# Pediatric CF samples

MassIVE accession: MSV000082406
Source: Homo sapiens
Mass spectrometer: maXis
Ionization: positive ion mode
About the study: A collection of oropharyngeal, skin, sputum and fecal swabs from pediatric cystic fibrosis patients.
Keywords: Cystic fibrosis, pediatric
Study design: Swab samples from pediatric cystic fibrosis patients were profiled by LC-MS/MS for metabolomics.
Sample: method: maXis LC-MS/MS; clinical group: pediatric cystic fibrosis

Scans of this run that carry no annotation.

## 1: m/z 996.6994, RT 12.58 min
strong (>30%): 337.1024
medium (5-30%): 338.1059 685.4334
weak (<5%): 115.0732 121.0994 131.0697 224.1641 251.1339 309.2761 342.2561 375.2717 419.2252 445.2314 499.3238 557.4389 663.4628 687.4839 727.4160 994.4577 994.7106 994.7854 996.6932

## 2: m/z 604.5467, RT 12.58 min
strong (>30%): 255.2309
medium (5-30%): 111.0824 121.0995 151.0943 192.0366 245.2158 256.2318 261.1069 283.2604 291.1910 300.9007 337.1103 365.1336 366.1303 438.2758
weak (<5%): 97.0633 219.0341 269.2258 289.1405 292.1907 299.2742 563.3712

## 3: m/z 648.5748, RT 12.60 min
strong (>30%): 255.2300 337.1032
medium (5-30%): 256.2343 283.2629 338.1063
weak (<5%): 109.0728 196.1195 250.0169 251.1234 253.1122 257.2296 284.2696 297.2733 309.2724 311.2414 311.2952 335.1820 337.1714 355.1129 367.2418 645.5081 646.5145

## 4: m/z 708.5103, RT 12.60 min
strong (>30%): 365.1344 607.3899
medium (5-30%): 151.1130 361.2340 366.1374 495.2617 496.2650 551.3251 552.3347 608.3911 643.5254 663.4484 664.4490 665.4515 687.4713 705.5547 706.5573
weak (<5%): 119.0852 243.0969 297.1664 343.2189 609.3969

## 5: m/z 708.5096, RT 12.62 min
strong (>30%): 365.1348 495.2629 551.3276 607.3904
medium (5-30%): 297.1626 337.1041 366.1392 367.1374 439.2061 496.2657 552.3294 608.3925 663.4452 664.4507 665.4590 705.5604 706.5626
weak (<5%): 153.0879 283.2597 312.2931 609.3923 687.1353

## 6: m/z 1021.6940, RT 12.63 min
strong (>30%): 365.1306 1018.7081 1019.2112 1019.7073 1021.7002
medium (5-30%): 215.1462 226.9524 265.1747 309.2789 310.2748 355.2827 663.4482 685.4333 689.4893 1017.2374 1017.7473 1018.2275
weak (<5%): 302.2151 309.3762 333.2692 612.9352 664.4681

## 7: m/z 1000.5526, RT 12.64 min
strong (>30%): 337.1031
medium (5-30%): 309.2764 338.1069 685.4343
weak (<5%): 249.1137 273.1042 310.2809 327.2869 339.1100 513.3938 514.3953 557.4200 558.4174 686.4380 687.4390 997.7140

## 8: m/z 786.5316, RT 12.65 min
strong (>30%): 124.0868
medium (5-30%): 125.0849 262.2520 307.2650 445.2510 783.6390 784.6142
weak (<5%): 108.0656 117.0943 122.0721 219.1713 263.2475 264.2619 297.1703 308.2670 380.2490 617.5369 621.4191 650.5245 783.5792 783.6948 783.8776

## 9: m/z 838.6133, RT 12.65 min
strong (>30%): 115.0769 157.1228 175.1316 186.1199 215.1693 233.1725 244.1622 273.1862 311.2926 467.3091 583.8907 621.4020 641.4381 737.5092 836.7186
medium (5-30%): 99.0798 117.0877 176.1228 485.3445 679.4606 835.6943 836.6302

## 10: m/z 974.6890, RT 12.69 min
strong (>30%): 177.1025 211.1192 226.9517 309.2807 310.2802 430.2903 469.2859 485.3890 513.4012 514.3972 557.4174 558.4209 705.4985 838.6340 840.6675 971.4319 971.6191 971.6953 971.7797 971.9468 972.7114 972.9513

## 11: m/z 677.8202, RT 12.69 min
strong (>30%): 337.1044 365.1351 663.4536
medium (5-30%): 233.1743 338.1076 366.1374 551.3256 607.3884 608.3958 664.4555
weak (<5%): 115.0783 117.0916 175.1333 226.9551 281.2443 309.2773 367.1404 447.2910 495.2648 552.3356 607.4594 675.5005

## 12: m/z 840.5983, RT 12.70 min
strong (>30%): 175.1320 838.6382
medium (5-30%): 117.0897 176.1339 227.1981 233.1739 244.1697 291.2097 309.2167 311.2898 367.2616 389.2941 407.3007 447.2845 505.3410 563.3730 621.4175 679.4642 737.5027 836.7266 837.6190 837.7117

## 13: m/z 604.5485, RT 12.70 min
strong (>30%): 255.2308 283.2646
medium (5-30%): 135.0296 135.1147 159.1188 205.1223 256.2309 257.2343 258.2345 261.1082 273.1554 297.2749 308.1712 309.2738 365.0464 365.1346 366.1385 399.2259 418.3322 429.2798 438.2884 602.5020

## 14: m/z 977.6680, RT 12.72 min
strong (>30%): 309.2799 513.3909 974.6912 975.1899 975.6965 977.6691
medium (5-30%): 175.1296 226.9500 309.3590 310.2757 326.2089 363.2037 471.8458 493.8633 557.4131 558.4310 679.4578 838.6625 839.6300 959.6596 973.7096 973.9221

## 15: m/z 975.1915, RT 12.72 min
strong (>30%): 309.2780 975.1979
medium (5-30%): 117.0874 133.0877 191.0755 219.1374 310.2781 327.3002 337.1046 353.2992 364.7646 408.2716 449.8286 513.3922 557.4130 670.8623 838.6232 839.6484 957.6586 972.4364 972.7239 973.4089

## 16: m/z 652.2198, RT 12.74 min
strong (>30%): 337.1025
medium (5-30%): 338.1050
weak (<5%): 255.2284 256.2396 323.2186 339.1046 591.4839 649.4824 650.5756

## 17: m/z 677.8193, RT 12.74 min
strong (>30%): 337.1020 365.1346
medium (5-30%): 117.0943 175.1341 233.1718 338.1069 366.1374 607.3903 663.4525 664.4546
weak (<5%): 115.0753 281.2445 380.2491 425.3126 447.2956 505.3333 506.3405 551.3231 552.3317 608.3922 621.4228 675.4965

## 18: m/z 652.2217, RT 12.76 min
strong (>30%): 337.1031
medium (5-30%): 338.1059
weak (<5%): 255.2296 256.2307 283.2615 339.1088 649.4710 650.5900

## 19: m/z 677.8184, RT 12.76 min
strong (>30%): 337.1028 365.1328
medium (5-30%): 338.1059 366.1379 607.3859 663.4514 664.4553
weak (<5%): 115.0739 117.0910 157.1236 175.1336 226.9526 233.1720 273.1877 291.2183 331.2135 347.2350 367.1396 367.2656 425.3069 563.3776 675.5468

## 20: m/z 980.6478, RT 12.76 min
strong (>30%): 309.2791 977.6525 978.1636 978.6771 980.6487
medium (5-30%): 115.0768 293.1967 310.2839 320.7245 430.2467 430.2757 513.3904 514.3835 557.4134 975.6749 976.1962 976.7609 977.0891 977.1754 977.7729 978.0203 978.7585

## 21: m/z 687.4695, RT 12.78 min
strong (>30%): 186.1244 233.1743 389.2481 438.2844 447.2916 563.3730 621.4174 679.4614 685.4350 687.4668
medium (5-30%): 117.0914 157.1215 175.1329 215.1449 273.1853 291.2157 302.2065 380.2458 409.2691 467.3096 505.3379 554.3721

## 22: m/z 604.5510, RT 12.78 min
strong (>30%): 255.2321
medium (5-30%): 256.2327 283.2593 291.1944 317.2076 318.2160 365.1362
weak (<5%): 115.0624 123.1183 159.1175 165.1524 207.1363 247.0925 255.2932 261.1139 284.2630 292.1991 297.2916 337.1034 366.2703 380.1310 487.3451

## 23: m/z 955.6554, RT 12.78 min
strong (>30%): 309.2737 952.6640 953.6740 955.6476
medium (5-30%): 177.1122 226.9517 310.2793 323.8669 337.1117 437.2412 449.8552 480.3113 513.4004 557.4222 935.1484 935.6398 951.7213 951.9032 952.7339 952.8049 953.1846 953.7430

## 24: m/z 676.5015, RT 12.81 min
strong (>30%): 337.1040 365.1342
medium (5-30%): 175.1333 338.1071 366.1342 663.4517 674.5394
weak (<5%): 117.0939 157.1236 159.1384 233.1741 281.2490 309.2744 351.2252 389.2456 447.2969 505.3257 551.3218 563.3825 607.3954 621.4307 673.5301

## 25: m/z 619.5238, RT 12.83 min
strong (>30%): 619.5236
medium (5-30%): 105.0753 161.1297 175.1315 189.0081 190.0212 210.1093 211.0934 219.2071 226.9487 261.1467 264.2476 303.1780 310.2826 311.2907 331.2274 361.9167 414.9659 458.7923 485.3962 617.5073 617.5885

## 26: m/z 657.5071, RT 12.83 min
strong (>30%): 307.2628 309.2760 317.1711 654.5308 655.5292 657.5101
medium (5-30%): 95.0838 151.1114 218.0241 263.1225 301.2632 311.2898 315.1516 327.2410 343.2267 346.2003 353.1381 365.1355 371.2574 372.2610 375.2599 653.5300

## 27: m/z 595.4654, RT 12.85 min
strong (>30%): 283.1659 593.5101 595.4720
medium (5-30%): 111.0824 121.1054 135.1136 138.9042 148.1234 151.1461 179.0681 183.1165 217.1902 226.9457 253.2954 255.1014 284.1720 296.2072 297.2738 301.3159 311.1960 371.2260 592.5273

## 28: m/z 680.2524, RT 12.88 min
strong (>30%): 337.1035 365.1346
medium (5-30%): 117.0907 157.1215 175.1333 233.1728 338.1086 366.1380 389.2480 447.2921 505.3327 563.3735 607.3929 621.4169
weak (<5%): 115.0759 291.2140 367.1408 448.2913 495.2606 506.3401 551.3251 622.4208

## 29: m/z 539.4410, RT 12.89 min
strong (>30%): 227.1373 539.4423
medium (5-30%): 121.0689 137.1354 148.1214 159.9678 173.1289 222.1932 227.0560 228.1461 230.8543 252.8784 257.0510 258.1023 268.1508 282.2831 327.1984 337.1002 442.1901 523.2438 536.4708

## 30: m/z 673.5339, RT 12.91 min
strong (>30%): 361.2348 671.5220 673.5371
medium (5-30%): 149.1329 153.1111 163.1060 166.1303 233.1871 234.1759 281.2417 282.2825 297.2200 300.2823 343.2237 349.2625 362.2435 363.2625 371.2431 387.2520 388.2476 621.4092 670.5357

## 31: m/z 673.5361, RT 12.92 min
strong (>30%): 309.2802 361.2329 362.2442 673.5344
medium (5-30%): 82.1106 90.9820 115.0760 117.0891 163.0741 175.1333 213.1569 226.9474 261.1498 281.2440 291.2142 323.2885 359.2141 365.1385 387.2487 563.3658 670.5518 671.5055

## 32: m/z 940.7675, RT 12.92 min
strong (>30%): 283.2613 284.2652 940.7730
medium (5-30%): 141.1821 209.1687 227.2366 245.1862 284.1766 309.1572 309.2747 309.2994 335.2298 421.3444 488.2726 747.5714 936.1104 936.1825 936.6215 937.1163 937.1992 937.6931 938.6772

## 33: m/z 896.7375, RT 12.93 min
strong (>30%): 283.2607 896.7390
medium (5-30%): 137.1338 177.1148 205.1908 209.1570 221.1531 228.1927 245.2386 309.3537 327.2784 337.1011 379.1065 395.3666 407.2251 413.3742 420.8792 846.6468 892.7374 894.6637 894.7348 894.8315

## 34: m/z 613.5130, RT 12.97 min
strong (>30%): 309.2791 329.2437 610.5103 613.5106
medium (5-30%): 133.1044 165.0215 247.1686 255.2352 261.1386 275.1666 283.2643 301.1842 303.1920 307.2621 311.2886 313.2734 329.1931 330.2374 331.2582 611.5110
weak (<5%): 153.1268 611.3264

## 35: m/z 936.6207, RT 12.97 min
strong (>30%): 309.2794 513.3887 933.6425 934.1396 934.6384 936.6265
medium (5-30%): 167.0684 283.2554 293.1354 310.2812 337.1025 408.2734 504.5403 514.4105 515.4053 557.4199 571.8832 866.6849 932.7208 933.1326 933.9254 934.7025

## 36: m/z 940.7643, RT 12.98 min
strong (>30%): 283.2643 936.1232 937.1355 940.7612
medium (5-30%): 133.0861 135.0959 151.0161 226.9528 261.2593 273.1042 284.2654 309.2890 310.2794 311.1753 329.2012 541.2613 598.4799 599.5046 806.6223 936.6298 937.6429 938.6772

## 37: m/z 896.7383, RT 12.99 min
strong (>30%): 283.2612 896.7367
medium (5-30%): 133.0866 141.1292 151.1087 164.0739 189.1670 226.9523 284.2619 309.2764 333.2677 389.2542 419.2747 438.2908 467.2980 621.4232 671.5562 838.6369 839.6635 893.7578 894.6736 894.7144

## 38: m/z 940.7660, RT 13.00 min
strong (>30%): 283.2621 284.2657 936.1292 936.6219 937.1153 940.7695
medium (5-30%): 109.0555 113.1303 189.1302 309.2798 395.3676 408.2654 413.3697 416.3564 438.2926 509.3991 530.3580 557.4117 937.6342 937.7529 938.1415 938.8111

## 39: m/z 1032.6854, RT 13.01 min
strong (>30%): 1029.7045 1030.2139 1030.7307 1032.6831
medium (5-30%): 175.1330 179.1448 206.1351 252.1695 283.2529 305.2639 447.3173 513.3997 545.3613 557.4025 601.4481 643.5217 692.4509 1028.8068 1029.2914 1029.7860 1029.8243 1030.8195

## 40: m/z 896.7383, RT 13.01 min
strong (>30%): 283.2626 896.7317
medium (5-30%): 97.0652 109.0628 117.0917 132.9930 133.0849 141.1240 271.2621 284.2640 309.2782 333.2019 379.2707 461.3558 525.3585 555.3839 831.7252 839.6442 893.6396 893.6837 894.6478 894.7236

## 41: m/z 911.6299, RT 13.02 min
strong (>30%): 309.2750 310.2818 513.3946 908.6437 909.1525 909.6429 911.6296
medium (5-30%): 133.0875 149.0993 226.9517 249.1128 275.0906 287.1483 294.9401 335.2954 514.3992 525.2936 557.4297 591.4969 761.4233 840.6629 909.7165

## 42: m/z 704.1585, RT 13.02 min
strong (>30%): 365.1358
medium (5-30%): 101.1009 117.0886 157.1223 233.1737 273.1663 311.2935 366.1366 389.2433 447.2869 503.3155
weak (<5%): 135.0408 307.2664 312.3087 379.2386 423.3677 496.3175 611.8997 677.4191 701.5165 702.5547 702.6119

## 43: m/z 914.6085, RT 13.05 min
strong (>30%): 226.9501 309.2787 513.3934 557.4146 911.1207 911.6296 911.6875 911.7307 912.1401 912.6452 912.7019 914.6047
medium (5-30%): 133.0872 157.1218 193.1673 267.1489 294.9432 310.2830 342.2315 386.2703 750.8434 912.7832

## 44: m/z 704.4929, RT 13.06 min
strong (>30%): 365.1347
medium (5-30%): 226.9532 273.1884 311.2961 366.1328 379.2381 701.5476
weak (<5%): 115.0746 157.1211 175.1333 215.1412 233.1751 388.2494 438.2879 467.3026 467.8058 505.3307 554.8710 561.3512 621.4085 677.4611 702.5182

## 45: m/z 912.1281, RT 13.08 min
strong (>30%): 309.2775 310.2824 513.3923 557.4211 908.6483 909.1542 909.6442 912.1364
medium (5-30%): 226.9525 232.1285 251.1177 327.2851 342.2425 353.3070 364.2509 386.2618 441.3520 514.3990 558.4171 908.3694 909.7352 910.1597

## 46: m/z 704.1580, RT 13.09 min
strong (>30%): 365.1339
medium (5-30%): 117.0903 157.1220 185.1142 226.9494 233.1726 311.2944 366.1356 387.2338 445.2715 447.2909 621.4182 622.4139 701.5773
weak (<5%): 115.0743 307.2533 312.3020 331.2233 389.2569 437.7750 503.3088 505.3334

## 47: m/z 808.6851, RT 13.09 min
strong (>30%): 283.2620
medium (5-30%): 81.0723 133.1050 149.1345 177.1114 283.2091 284.2599 285.2651 371.2507 686.8198 806.6044 806.7081 808.6830
weak (<5%): 119.0789 181.1264 184.0789 221.1560 247.2416 385.2330 521.3654 619.4592 805.6632

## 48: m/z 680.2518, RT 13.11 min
strong (>30%): 337.1037 365.1346
medium (5-30%): 338.1061 366.1365
weak (<5%): 117.0904 175.1304 291.2130 367.1425 389.2477 447.2895 505.3294 563.3726 621.4045

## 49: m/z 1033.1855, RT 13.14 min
strong (>30%): 305.2432 1029.7035 1030.2090 1030.7053 1031.2054 1033.1857
medium (5-30%): 99.0844 226.9480 293.1988 302.2023 337.1055 362.7311 382.2615 513.8602 557.4259 717.5334 737.4796 829.5409 1029.1807 1029.7866 1029.8583 1030.9178

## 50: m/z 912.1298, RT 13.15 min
strong (>30%): 309.2774 513.3932 909.6572 912.1279
medium (5-30%): 226.9495 310.2825 337.1010 353.3079 364.2600 472.3416 514.4012 557.4146 558.4312 894.0906 908.6504 909.1678 910.1500
weak (<5%): 265.2588 327.2921 383.7798 386.2659 891.1334

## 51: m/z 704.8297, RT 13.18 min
strong (>30%): 365.1345
medium (5-30%): 117.0914 175.1302 215.1407 226.9512 233.1742 291.2139 362.9291 366.1358 505.3346 621.4150 679.4563
weak (<5%): 157.1270 163.0749 273.1848 380.2449 389.2506 438.2832 447.2880 563.3698 622.4201 680.4522

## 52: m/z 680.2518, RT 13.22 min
strong (>30%): 337.1025 365.1333
medium (5-30%): 338.1074 366.1370 367.1411
weak (<5%): 243.0955

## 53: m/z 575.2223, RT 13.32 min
strong (>30%): 261.1089 337.1017 365.1373
medium (5-30%): 262.1095 338.1135 366.1385
weak (<5%): 158.9631 164.9592 231.0942 233.1273 243.0984 259.1249 260.8828 262.9009 288.9135 291.9443 306.8867 338.1853 339.1098 365.2646 404.2651 430.8103

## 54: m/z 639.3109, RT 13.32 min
strong (>30%): 325.1978 337.1041
medium (5-30%): 237.1317 326.1988 327.2037 328.1471 338.1100 339.1173 365.1347 416.8736
weak (<5%): 91.9791 158.9585 163.1493 306.8976 327.1691 337.0329 339.2843 340.2841 468.8188 520.8286 538.7683 564.6429

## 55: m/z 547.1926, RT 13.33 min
strong (>30%): 337.1034
medium (5-30%): 233.0786 338.1108
weak (<5%): 151.9764 158.9661 165.0962 173.0216 234.0926 261.1088 262.1126 337.0558 337.1883 366.7883 437.0498 440.7030 440.8240 486.8033 495.7405 545.3065

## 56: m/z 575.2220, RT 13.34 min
strong (>30%): 261.1085 337.1034 365.1372
medium (5-30%): 233.0891 338.1047 366.1486
weak (<5%): 164.9253 184.0585 210.9202 229.1266 259.9502 262.1094 288.9143 298.9530 324.9846 339.0919 351.8994 367.1497 390.8133 410.8746 447.7592 458.7345

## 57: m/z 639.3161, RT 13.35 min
strong (>30%): 325.1982 337.1044
medium (5-30%): 326.2029 338.1051 339.2872 523.4695
weak (<5%): 90.9763 225.2193 300.9000 325.0822 327.2077 339.1158 341.8050 367.1354 435.1318 440.8190 506.6792 544.7050 556.3564 571.8365 604.7429 612.3107

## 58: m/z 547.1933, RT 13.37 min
strong (>30%): 337.1044
medium (5-30%): 233.0784 338.1069
weak (<5%): 115.9581 139.9567 149.0581 213.9531 214.9265 215.0259 234.0809 245.9182 306.9167 311.8489 316.8311 337.0134 339.1177 342.8608 359.2552 397.0128 414.8344 441.8085 485.7572

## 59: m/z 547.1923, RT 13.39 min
strong (>30%): 337.1039
medium (5-30%): 233.0775 338.1052
weak (<5%): 175.9384 215.0150 234.0737 235.1351 245.0755 267.0491 316.8067 339.0885 355.1115 365.1317 384.9911 395.2071 409.1564 417.0897 417.7500 439.9076 452.8368 485.0714 537.1330

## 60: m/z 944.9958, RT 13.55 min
strong (>30%): 105.0312 337.0983 450.7749 508.3473 602.8169 800.7830 944.9919
medium (5-30%): 357.2232 838.5273 858.5139

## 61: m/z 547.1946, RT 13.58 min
strong (>30%): 337.1022
medium (5-30%): 133.9728 233.0780 338.1078 399.0654
weak (<5%): 149.0566 200.9780 215.0199 227.9786 230.0512 256.9479 285.0616 325.1981 326.2110 339.0969 371.0804 383.1089 400.0744 433.7367 435.8162 470.1747 472.1966

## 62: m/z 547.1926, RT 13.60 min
strong (>30%): 337.1024
medium (5-30%): 115.9596 133.9683 233.0766 338.1072
weak (<5%): 149.0659 178.9997 198.0122 214.9197 222.9695 234.0491 261.1040 319.8129 337.2507 339.1068 344.8563 399.0690 417.0869 418.0834 489.0320 498.7936 533.3651

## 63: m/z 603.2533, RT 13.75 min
strong (>30%): 365.1356
medium (5-30%): 243.0917 261.1035 282.9789 285.0646 306.8724 337.0983 344.7966 364.7695 366.1425 407.0220 409.8730 418.3105 452.9400 459.0264 463.1374 483.8201 497.0477 509.7890 517.8343 522.9134 531.8659
